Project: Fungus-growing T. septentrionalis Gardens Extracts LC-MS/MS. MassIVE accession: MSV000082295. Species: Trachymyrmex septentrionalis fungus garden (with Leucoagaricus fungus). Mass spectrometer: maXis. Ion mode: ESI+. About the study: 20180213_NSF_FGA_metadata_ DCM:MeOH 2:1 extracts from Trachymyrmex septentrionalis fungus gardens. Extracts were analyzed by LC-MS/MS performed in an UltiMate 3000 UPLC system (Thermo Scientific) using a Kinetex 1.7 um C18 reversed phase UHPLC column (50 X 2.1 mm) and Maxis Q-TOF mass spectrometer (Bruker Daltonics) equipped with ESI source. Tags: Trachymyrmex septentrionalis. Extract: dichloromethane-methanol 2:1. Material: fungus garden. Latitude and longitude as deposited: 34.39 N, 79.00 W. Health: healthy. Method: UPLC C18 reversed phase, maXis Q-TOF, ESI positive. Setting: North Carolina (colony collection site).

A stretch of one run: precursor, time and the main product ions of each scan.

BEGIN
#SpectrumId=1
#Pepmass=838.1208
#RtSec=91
n|Ion m/z|norm. int.
1|140.893|31
2|144.083|61
3|215.040|45
4|217.095|277
5|218.103|88
6|283.093|27
7|331.954|52
8|357.038|75
9|362.067|57
10|375.045|40
11|395.976|80
12|440.843|76
13|442.171|52
14|468.980|29
15|539.979|39
16|540.037|37
17|558.063|52
18|568.740|27
19|581.084|52
20|585.874|56
21|616.138|40
22|619.216|38
23|621.930|60
24|622.027|999
25|622.139|79
26|622.377|23
27|622.700|27
28|622.992|116
29|623.023|138
30|625.136|50
31|643.932|38
32|644.002|242
33|660.059|63
34|706.988|57
35|819.148|33
END

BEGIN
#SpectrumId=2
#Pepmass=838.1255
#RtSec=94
n|Ion m/z|norm. int.
1|144.088|185
2|145.080|56
3|171.078|29
4|217.092|110
5|217.194|45
6|218.091|36
7|219.100|45
8|219.123|39
9|222.086|24
10|265.027|50
11|393.931|66
12|431.998|47
13|476.192|36
14|503.671|22
15|602.100|41
16|621.775|27
17|621.877|29
18|622.036|999
19|622.161|21
20|622.241|30
21|623.014|58
22|623.075|143
23|623.182|34
24|627.089|26
25|640.816|26
26|643.968|77
27|644.001|157
28|644.041|144
29|644.146|46
30|644.270|54
31|645.022|47
32|645.073|37
33|664.944|20
34|688.087|34
35|705.991|26
36|804.025|31
END

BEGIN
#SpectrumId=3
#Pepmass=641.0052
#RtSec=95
n|Ion m/z|norm. int.
1|250.912|98
2|283.964|60
3|290.965|184
4|327.999|101
5|329.183|118
6|410.468|75
7|434.033|209
8|435.978|66
9|446.932|88
10|455.972|103
11|491.335|123
12|517.941|138
13|520.023|103
14|537.693|75
15|538.020|111
16|538.349|53
17|539.992|101
18|542.773|100
19|550.796|96
20|553.922|56
21|579.225|83
22|602.023|999
23|603.020|183
24|604.008|96
25|617.922|53
26|619.932|80
27|619.978|85
28|624.012|70
29|638.053|121
30|641.008|387
END

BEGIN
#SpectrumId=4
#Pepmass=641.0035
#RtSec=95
n|Ion m/z|norm. int.
1|296.754|89
2|303.908|43
3|328.224|55
4|342.177|85
5|342.851|67
6|352.945|48
7|355.962|143
8|369.922|100
9|388.916|78
10|395.946|126
11|399.877|91
12|430.014|73
13|448.022|79
14|455.973|173
15|457.961|83
16|463.260|108
17|477.904|93
18|512.910|52
19|517.941|48
20|518.003|129
21|602.029|999
22|602.952|65
23|603.037|145
24|604.055|108
25|617.972|48
26|618.967|70
27|622.017|129
28|632.998|85
29|641.002|105
END

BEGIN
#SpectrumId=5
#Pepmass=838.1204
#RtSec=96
n|Ion m/z|norm. int.
1|144.082|153
2|145.082|50
3|172.104|40
4|215.033|26
5|217.093|150
6|218.095|41
7|266.956|40
8|269.220|33
9|356.067|30
10|393.662|38
11|408.827|50
12|415.972|26
13|478.008|27
14|558.849|25
15|622.025|999
16|622.975|31
17|623.026|180
18|624.021|30
19|624.063|35
20|643.924|67
21|644.012|402
22|645.017|44
23|646.015|36
24|672.243|34
25|699.338|21
26|711.080|22
27|716.000|22
28|727.898|32
29|743.837|21
END

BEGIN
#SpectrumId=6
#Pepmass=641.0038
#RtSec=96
n|Ion m/z|norm. int.
1|288.920|164
2|294.962|183
3|305.085|140
4|310.953|180
5|323.028|143
6|390.006|135
7|390.125|125
8|393.990|193
9|406.095|151
10|413.980|223
11|485.915|109
12|492.715|77
13|517.999|270
14|519.914|201
15|519.982|151
16|582.012|82
17|598.079|111
18|602.009|869
19|602.030|999
20|602.133|201
21|603.040|196
22|603.113|228
23|605.031|191
24|619.958|207
25|637.964|119
END

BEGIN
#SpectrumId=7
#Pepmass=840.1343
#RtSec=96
n|Ion m/z|norm. int.
1|144.079|191
2|145.081|69
3|164.992|66
4|204.892|57
5|217.094|173
6|405.986|105
7|418.748|48
8|428.927|100
9|474.819|69
10|498.826|63
11|499.448|105
12|550.737|63
13|604.912|55
14|621.926|63
15|622.034|698
16|622.983|78
17|623.039|273
18|624.044|76
19|632.859|35
20|643.904|44
21|644.008|999
22|645.001|104
23|666.008|50
24|668.908|48
25|680.991|64
26|693.030|53
27|696.508|61
28|714.026|91
29|757.713|51
30|768.586|39
31|803.975|57
32|805.023|49
END

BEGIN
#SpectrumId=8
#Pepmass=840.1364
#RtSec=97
n|Ion m/z|norm. int.
1|144.084|89
2|196.854|88
3|202.930|115
4|217.100|438
5|311.921|100
6|380.093|105
7|385.000|143
8|540.020|122
9|554.037|88
10|554.751|44
11|558.672|52
12|568.860|67
13|600.667|69
14|602.007|97
15|620.199|53
16|622.017|862
17|622.064|337
18|622.779|74
19|623.024|318
20|624.026|104
21|632.680|102
22|644.016|999
23|645.002|295
24|648.479|55
25|666.966|91
26|675.711|100
27|696.945|105
28|700.505|42
29|705.994|63
30|838.047|49
END

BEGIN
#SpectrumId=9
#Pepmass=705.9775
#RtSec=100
n|Ion m/z|norm. int.
1|225.949|74
2|395.796|92
3|403.776|53
4|411.974|63
5|452.716|83
6|455.996|113
7|464.837|53
8|467.148|49
9|517.239|79
10|521.850|74
11|573.961|95
12|582.027|166
13|597.025|77
14|601.640|77
15|602.021|581
16|603.036|67
17|618.173|75
18|622.021|129
19|636.978|68
20|637.971|54
21|644.005|999
22|644.994|63
23|659.975|89
24|662.004|70
25|671.992|85
26|678.024|138
27|678.995|92
28|685.960|143
29|686.966|81
30|687.971|53
31|703.273|63
32|705.979|568
END

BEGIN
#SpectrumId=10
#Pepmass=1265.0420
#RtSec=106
n|Ion m/z|norm. int.
1|218.922|127
2|283.038|108
3|368.941|127
4|460.785|93
5|471.722|98
6|512.974|103
7|529.074|120
8|536.557|129
9|588.664|67
10|643.665|89
11|644.025|999
12|644.567|53
13|644.991|178
14|645.038|226
15|645.106|139
16|646.058|242
17|722.866|137
18|867.641|137
19|977.472|72
20|1089.750|69
21|1127.525|57
END

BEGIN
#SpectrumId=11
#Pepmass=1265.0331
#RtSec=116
n|Ion m/z|norm. int.
1|205.006|113
2|280.216|148
3|288.939|139
4|379.822|133
5|472.210|113
6|542.792|128
7|563.735|96
8|576.848|83
9|643.927|248
10|644.000|999
11|644.945|54
12|645.024|207
13|646.001|170
14|646.057|72
15|648.493|70
16|868.718|89
17|901.840|104
18|920.614|94
19|923.357|163
20|1069.504|96
21|1121.027|130
END

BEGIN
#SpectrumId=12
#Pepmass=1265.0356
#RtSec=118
n|Ion m/z|norm. int.
1|161.022|91
2|337.049|107
3|341.841|140
4|483.849|49
5|551.883|85
6|560.855|67
7|582.741|39
8|599.609|75
9|600.736|39
10|644.014|999
11|644.082|87
12|645.006|224
13|645.048|78
14|645.130|49
15|645.997|61
16|812.561|97
17|832.778|100
18|957.764|51
19|1044.132|84
20|1107.547|77
21|1118.627|61
22|1144.718|61
23|1151.622|75
24|1152.275|67
END

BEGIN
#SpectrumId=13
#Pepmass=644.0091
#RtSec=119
n|Ion m/z|norm. int.
1|141.069|157
2|222.913|156
3|223.972|156
4|270.012|97
5|286.951|90
6|290.863|112
7|351.897|79
8|388.991|107
9|400.823|139
10|402.109|81
11|450.920|111
12|453.996|114
13|456.001|118
14|457.984|86
15|463.721|77
16|502.003|109
17|518.002|182
18|538.008|96
19|538.924|122
20|540.022|118
21|546.690|92
22|551.231|99
23|562.975|176
24|581.949|94
25|581.988|88
26|582.050|195
27|600.027|124
28|601.898|161
29|602.019|639
30|602.132|71
31|603.019|386
32|604.025|129
33|618.023|131
34|637.990|92
35|638.984|71
36|644.005|999
END

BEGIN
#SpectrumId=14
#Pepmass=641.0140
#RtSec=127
n|Ion m/z|norm. int.
1|248.982|125
2|332.929|84
3|418.877|164
4|424.789|83
5|447.705|80
6|455.983|75
7|463.183|56
8|500.009|81
9|517.978|78
10|518.027|98
11|538.013|76
12|539.978|128
13|558.030|73
14|569.155|109
15|580.454|65
16|582.008|139
17|599.847|81
18|601.629|83
19|601.955|134
20|602.032|999
21|602.120|44
22|602.929|73
23|603.009|81
24|603.062|104
25|634.345|97
26|634.433|65
END

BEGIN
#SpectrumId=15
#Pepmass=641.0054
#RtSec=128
n|Ion m/z|norm. int.
1|120.999|125
2|319.021|173
3|348.839|74
4|353.970|96
5|415.989|63
6|450.799|151
7|497.022|73
8|497.995|105
9|518.016|54
10|521.145|63
11|539.970|110
12|540.041|76
13|542.003|119
14|543.936|70
15|561.684|59
16|599.937|65
17|602.035|999
18|603.039|312
19|623.066|125
20|639.074|114
END

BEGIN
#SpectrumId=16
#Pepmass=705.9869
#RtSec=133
n|Ion m/z|norm. int.
1|137.973|167
2|139.997|124
3|154.002|133
4|176.067|104
5|433.997|108
6|455.990|161
7|461.001|106
8|465.077|155
9|475.996|133
10|484.964|137
11|517.974|88
12|556.980|112
13|562.012|114
14|577.588|82
15|582.036|171
16|602.014|393
17|603.012|100
18|603.047|77
19|621.604|139
20|622.015|298
21|624.957|114
22|639.972|143
23|644.009|642
24|644.398|116
25|644.999|157
26|645.033|116
27|645.935|82
28|650.004|100
29|657.967|75
30|659.939|104
31|679.970|139
32|685.925|104
33|685.973|77
34|686.020|155
35|697.992|86
36|705.976|999
END

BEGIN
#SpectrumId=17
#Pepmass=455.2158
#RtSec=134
n|Ion m/z|norm. int.
1|153.127|114
2|154.068|95
3|167.087|114
4|195.062|122
5|213.027|115
6|215.136|999
7|215.166|149
8|216.130|104
9|216.152|88
10|225.036|72
11|244.130|108
12|245.033|82
13|271.140|104
14|326.166|82
15|341.246|60
END

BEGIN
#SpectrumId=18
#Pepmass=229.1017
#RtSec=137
n|Ion m/z|norm. int.
1|125.065|260
2|125.086|125
3|126.072|116
4|128.020|88
5|139.034|125
6|153.100|219
7|181.099|999
8|182.108|262
9|208.103|36
END

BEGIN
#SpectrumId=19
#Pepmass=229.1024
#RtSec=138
n|Ion m/z|norm. int.
1|97.073|51
2|100.120|93
3|121.095|64
4|125.067|214
5|125.091|62
6|126.949|55
7|139.039|41
8|139.084|47
9|151.026|32
10|153.055|40
11|153.098|98
12|154.084|48
13|154.118|72
14|181.094|999
15|182.107|114
16|183.049|29
17|186.150|24
18|192.203|36
END

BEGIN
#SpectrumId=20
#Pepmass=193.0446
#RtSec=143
n|Ion m/z|norm. int.
1|106.062|218
2|107.060|252
3|107.082|385
4|108.079|999
5|122.094|307
6|134.057|650
7|135.092|231
8|149.081|480
9|150.088|692
10|151.095|183
11|163.100|257
12|175.089|178
13|181.074|225
END

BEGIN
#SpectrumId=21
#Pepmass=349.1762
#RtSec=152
n|Ion m/z|norm. int.
1|166.114|620
2|170.069|999
3|284.088|610
4|310.914|703
END

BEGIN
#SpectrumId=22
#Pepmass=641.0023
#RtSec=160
n|Ion m/z|norm. int.
1|234.054|111
2|327.171|71
3|334.972|102
4|371.182|76
5|376.895|80
6|380.213|48
7|432.229|99
8|451.071|76
9|455.976|133
10|465.709|123
11|477.962|113
12|496.228|68
13|512.032|146
14|516.746|82
15|518.011|160
16|520.017|86
17|540.019|99
18|562.007|166
19|577.189|123
20|582.005|65
21|600.230|77
22|602.021|999
23|603.018|108
24|603.197|54
25|604.032|140
26|617.997|65
27|625.871|52
28|637.993|148
END

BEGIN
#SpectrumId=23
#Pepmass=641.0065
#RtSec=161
n|Ion m/z|norm. int.
1|184.108|101
2|239.149|107
3|253.994|93
4|254.987|116
5|269.165|141
6|284.909|108
7|285.179|107
8|297.960|104
9|314.182|124
10|316.985|87
11|385.999|114
12|386.936|94
13|391.110|114
14|484.934|99
15|517.925|114
16|517.986|114
17|518.018|141
18|518.766|77
19|518.994|84
20|522.009|142
21|523.014|99
22|538.023|127
23|540.012|82
24|554.961|80
25|569.128|102
26|581.957|102
27|601.899|87
28|601.953|424
29|602.030|999
30|603.036|88
31|604.059|88
32|606.816|93
33|631.024|125
34|637.984|195
35|641.007|482
END

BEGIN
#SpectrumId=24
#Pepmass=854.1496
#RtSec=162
n|Ion m/z|norm. int.
1|211.145|199
2|216.076|170
3|228.124|157
4|234.945|108
5|271.923|112
6|310.995|153
7|358.897|97
8|390.270|168
9|463.894|106
10|478.873|137
11|501.233|62
12|524.886|52
13|531.102|279
14|539.078|97
15|552.151|174
16|574.572|137
17|586.138|105
18|610.255|89
19|622.792|77
20|644.003|999
21|644.996|199
22|645.034|225
23|645.147|168
24|646.073|170
25|647.383|81
26|647.564|122
27|659.948|145
28|662.363|106
29|717.088|68
30|719.855|85
31|778.458|72
32|808.107|141
33|811.411|68
END

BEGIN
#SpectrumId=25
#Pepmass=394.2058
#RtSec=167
n|Ion m/z|norm. int.
1|99.982|468
2|141.079|404
3|149.039|318
4|150.039|335
5|152.161|266
6|169.068|468
7|171.065|399
8|229.091|474
9|229.159|999
10|242.079|266
11|246.938|318
12|252.063|335
13|266.080|497
14|266.102|381
15|270.986|537
16|281.145|375
17|281.335|162
18|292.129|393
19|295.177|254
20|296.152|491
21|308.190|156
22|349.019|387
23|351.176|514
24|357.199|404
25|359.168|370
26|391.931|329
END

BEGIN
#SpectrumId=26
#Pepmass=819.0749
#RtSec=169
n|Ion m/z|norm. int.
1|131.996|69
2|133.030|60
3|198.050|364
4|199.062|56
5|331.087|57
6|354.169|70
7|385.135|41
8|406.027|104
9|443.493|130
10|453.890|67
11|477.165|85
12|528.659|55
13|529.214|108
14|544.157|107
15|552.194|76
16|569.844|75
17|622.039|44
18|625.662|48
19|635.810|70
20|643.948|68
21|644.016|999
22|644.095|54
23|645.008|83
24|645.038|63
25|646.037|65
26|648.014|46
27|651.122|37
28|658.901|70
29|659.325|75
30|700.867|60
31|722.697|115
END

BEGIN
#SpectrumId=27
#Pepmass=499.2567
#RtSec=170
n|Ion m/z|norm. int.
1|110.047|146
2|126.038|207
3|155.099|195
4|167.127|144
5|171.119|150
6|179.097|144
7|181.098|221
8|199.085|159
9|207.115|144
10|217.119|999
11|218.117|140
12|227.110|155
13|266.088|201
14|296.149|150
15|296.180|239
16|297.167|265
17|300.135|148
18|304.180|193
19|314.139|267
20|314.164|291
21|314.188|419
22|346.149|550
23|346.176|301
24|347.186|173
25|350.799|140
26|363.185|391
27|364.135|175
28|364.171|166
29|420.126|177
30|446.200|189
31|446.233|467
32|447.204|159
33|458.239|239
34|474.135|379
35|474.210|720
36|475.207|257
END

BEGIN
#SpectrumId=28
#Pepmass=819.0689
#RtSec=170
n|Ion m/z|norm. int.
1|164.915|80
2|198.051|999
3|199.049|126
4|232.045|110
5|258.922|88
6|267.005|67
7|362.978|87
8|404.984|109
9|448.807|48
10|457.092|53
11|476.979|82
12|503.067|49
13|519.236|113
14|544.156|97
15|577.071|33
16|602.054|50
17|622.042|89
18|639.020|48
19|643.823|100
20|643.941|320
21|644.004|493
22|644.064|352
23|644.370|36
24|644.478|37
25|644.986|134
26|645.109|40
27|645.968|39
28|648.312|34
29|661.638|86
30|692.804|61
31|698.015|34
32|706.000|78
33|715.936|51
34|717.192|89
END

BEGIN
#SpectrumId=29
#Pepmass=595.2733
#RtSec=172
n|Ion m/z|norm. int.
1|110.072|186
2|114.055|219
3|129.105|999
4|143.118|198
5|157.100|433
6|158.094|159
7|183.126|221
8|187.067|537
9|228.128|159
10|241.107|165
11|243.041|149
12|243.073|165
13|245.081|204
14|253.090|299
15|253.114|627
16|253.160|283
17|254.114|155
18|270.127|163
19|274.099|297
20|288.078|151
21|291.070|231
22|309.123|217
23|310.015|157
24|343.165|208
25|344.884|184
26|350.126|219
27|353.139|184
28|354.157|202
29|357.151|233
30|368.151|180
31|403.178|190
32|408.139|157
33|421.184|157
34|431.210|285
35|447.465|159
36|577.207|169
END

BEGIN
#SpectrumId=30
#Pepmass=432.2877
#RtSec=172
n|Ion m/z|norm. int.
1|128.983|79
2|133.084|999
3|166.089|107
4|171.068|45
5|173.065|61
6|173.992|85
7|176.943|49
8|177.106|187
9|195.130|61
10|221.123|90
11|235.110|72
12|244.918|54
13|251.081|99
14|265.158|43
15|267.075|95
16|284.177|43
17|289.123|61
18|289.785|112
19|294.941|71
20|295.082|53
21|333.058|88
22|371.207|62
23|374.015|50
END
